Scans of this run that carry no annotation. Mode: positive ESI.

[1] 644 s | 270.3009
* 270.300,100
* 186.200,26
* 226.235,12
* 187.201,6
* 102.094,4
* 100.077,3
* 230.121,3
* 184.186,3
* 268.248,2
* 254.238,2

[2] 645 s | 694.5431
* 694.543,100
* 438.296,39
* 630.544,34
* 374.295,16
* 631.551,14
* 439.298,12
* 691.513,11
* 692.518,7
* 375.296,4
* 632.545,3
* 579.384,2
* 279.214,2
* 440.295,2
* 152.044,2

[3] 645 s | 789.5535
* 789.553,100
* 279.072,21
* 297.084,16
* 729.532,10
* 786.590,7
* 787.597,6
* 730.532,6
* 233.064,6
* 677.428,4
* 261.059,4
* 617.405,4
* 251.075,4
* 280.077,3
* 353.150,3

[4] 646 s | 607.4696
* 607.468,100
* 604.530,22
* 605.527,13
* 348.281,11
* 605.471,8
* 325.204,8
* 355.218,7
* 296.323,6
* 323.180,6
* 592.606,5
* 605.385,4
* 352.382,4
* 349.275,4
* 350.284,3

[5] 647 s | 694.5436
* 694.544,100
* 438.296,30
* 630.543,24
* 374.295,15
* 439.299,15
* 691.509,13
* 631.545,9
* 692.511,5
* 691.561,4
* 375.305,3
* 436.279,2
* 279.214,2
* 357.197,2
* 152.042,2

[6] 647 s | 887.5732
* 591.260,100
* 592.263,46
* 609.271,40
* 887.573,30
* 610.274,19
* 884.629,15
* 885.631,13
* 869.564,13
* 531.234,10
* 608.262,10
* 885.559,9
* 549.245,9
* 559.232,9
* 593.264,8

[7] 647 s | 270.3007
* 270.302,100
* 186.200,43
* 226.235,28
* 187.201,10
* 184.185,6
* 254.231,5
* 102.098,4
* 83.052,4
* 230.125,3

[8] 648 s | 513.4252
* 513.424,100
* 283.250,20
* 256.249,18
* 356.380,9
* 257.250,4
* 274.260,4
* 284.252,4
* 71.048,3
* 510.579,3
* 121.069,2
* 209.063,2
* 311.279,2
* 358.377,2

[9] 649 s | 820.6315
* 820.631,100
* 759.531,6
* 818.607,3
* 760.535,3
* 146.957,2
* 348.135,2
* 635.542,2
* 817.690,1
* 817.612,1
* 613.563,1
* 636.542,1
* 181.023,1
* 818.704,1
* 184.056,1

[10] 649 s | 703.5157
* 703.514,100
* 591.386,15
* 592.390,5
* 479.260,5
* 322.153,3
* 434.285,2
* 286.132,2
* 701.526,2
* 304.140,2
* 462.280,2
* 350.151,2
* 461.240,1
* 97.068,1
* 311.263,1

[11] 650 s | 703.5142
* 703.514,100
* 591.387,17
* 592.389,5
* 479.260,3
* 304.140,1
* 286.132,1
* 462.280,1
* 350.151,1
* 434.285,1
* 322.155,1
* 480.257,1
* 593.395,1
* 701.533,1

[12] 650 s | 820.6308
* 820.633,100
* 759.533,6
* 818.610,5
* 760.539,3
* 817.598,2
* 635.542,1
* 613.560,1
* 146.955,1
* 761.547,1
* 636.538,1
* 383.360,1
* 817.687,1
* 348.133,1
* 614.557,1

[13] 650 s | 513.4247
* 513.424,100
* 283.251,14
* 256.247,11
* 356.374,2
* 357.384,2
* 284.255,2
* 257.246,2
* 510.586,1
* 339.371,1
* 358.376,1
* 193.091,1
* 274.257,1
* 455.357,1
* 228.220,1

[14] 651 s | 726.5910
* 253.054,100
* 181.026,33
* 327.130,23
* 309.121,22
* 685.438,20
* 209.059,19
* 254.060,16
* 317.163,12
* 235.043,11
* 163.050,11
* 207.046,10
* 723.568,8
* 686.444,7
* 182.031,7

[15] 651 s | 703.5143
* 703.514,100
* 591.386,16
* 592.389,6
* 479.257,4
* 480.264,1
* 701.526,1
* 461.248,1
* 350.153,1
* 593.385,1
* 462.279,1
* 286.132,1
* 322.152,1
* 304.143,1
* 434.281,1

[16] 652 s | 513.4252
* 513.424,100
* 283.252,13
* 256.250,10
* 356.382,4
* 311.284,3
* 181.067,3
* 511.230,3
* 284.251,3
* 357.385,3
* 257.248,3
* 510.591,2
* 510.245,2

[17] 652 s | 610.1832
* 355.060,100
* 607.469,77
* 284.995,40
* 356.061,39
* 239.077,37
* 299.049,36
* 608.474,34
* 221.066,23
* 149.019,19
* 357.057,18
* 418.986,17
* 281.038,15
* 415.032,13
* 266.984,13

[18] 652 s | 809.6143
* 809.615,100
* 527.353,1

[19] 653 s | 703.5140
* 703.514,100
* 591.387,15
* 592.391,6
* 479.258,3
* 593.393,2
* 701.515,2
* 350.150,1
* 322.152,1
* 480.259,1
* 461.245,1
* 286.129,1
* 462.281,1
* 304.141,1
* 367.125,1

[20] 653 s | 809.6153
* 809.615,100
* 527.351,1
* 226.934,1
* 184.050,1

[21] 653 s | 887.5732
* 591.259,100
* 609.270,49
* 592.262,37
* 887.573,22
* 610.274,15
* 608.264,14
* 531.237,10
* 869.561,10
* 559.232,7
* 593.264,7
* 549.247,6
* 870.564,5
* 611.279,4
* 532.239,3

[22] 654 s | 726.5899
* 253.055,100
* 685.437,23
* 181.027,22
* 235.041,21
* 686.439,17
* 209.060,15
* 309.124,14
* 254.057,13
* 726.594,12
* 317.161,10
* 163.051,10
* 327.133,10
* 383.360,9
* 225.058,7

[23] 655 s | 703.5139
* 703.514,100
* 591.385,20
* 592.389,8
* 479.259,4
* 701.529,3
* 480.260,1
* 593.388,1
* 461.247,1
* 97.067,1
* 255.197,1
* 147.091,1
* 105.038,1
* 135.090,1
* 409.373,1

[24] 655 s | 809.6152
* 809.616,100
* 527.352,2
* 184.052,1
* 807.645,1
* 806.610,1

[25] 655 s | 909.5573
* 631.251,100
* 909.552,75
* 632.257,35
* 555.234,23
* 537.223,22
* 613.236,18
* 587.263,13
* 581.212,11
* 582.219,9
* 614.242,8
* 538.226,7
* 588.266,6
* 572.245,4
* 633.263,4

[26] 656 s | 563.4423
* 563.442,100
* 307.192,26
* 560.516,20
* 561.425,8
* 561.524,5
* 282.265,4
* 226.934,4
* 158.940,4
* 308.193,3
* 121.072,3
* 137.068,3
* 283.264,3
* 159.090,3
* 109.068,3

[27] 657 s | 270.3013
* 270.300,100
* 186.200,33
* 226.235,11
* 268.249,5
* 102.097,3
* 187.209,3
* 227.242,2
* 107.056,2
* 184.185,2
* 97.068,2
* 254.234,2
* 189.056,2

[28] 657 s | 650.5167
* 650.517,100
* 586.515,44
* 394.267,22
* 587.522,16
* 395.270,10
* 330.266,8
* 365.200,6
* 647.441,5
* 648.430,4
* 332.279,3
* 563.445,3
* 589.452,3
* 648.513,3
* 647.517,3

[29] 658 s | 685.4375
* 685.438,100
* 682.596,1

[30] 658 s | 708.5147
* 551.327,100
* 607.390,96
* 663.454,79
* 495.262,78
* 608.396,43
* 664.459,35
* 552.330,33
* 496.268,24
* 665.458,10
* 439.199,10
* 609.400,10
* 553.337,5
* 497.274,4
* 705.521,3

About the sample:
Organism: Sarcophyton glaucum
Instrument: maXis
Study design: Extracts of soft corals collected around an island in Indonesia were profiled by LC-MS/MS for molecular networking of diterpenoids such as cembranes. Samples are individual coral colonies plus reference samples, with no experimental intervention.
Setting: marine, 5-30 m depth
Extract: dichloromethane-methanol (1:1)
Method: C18 reverse phase, ESI positive, maXis
Material: soft coral, dried
Data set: Indonesian Marine Soft Coral in Sabang Island 2020
Keywords: Diterpenoid, Cembrane, Sabang Island
MassIVE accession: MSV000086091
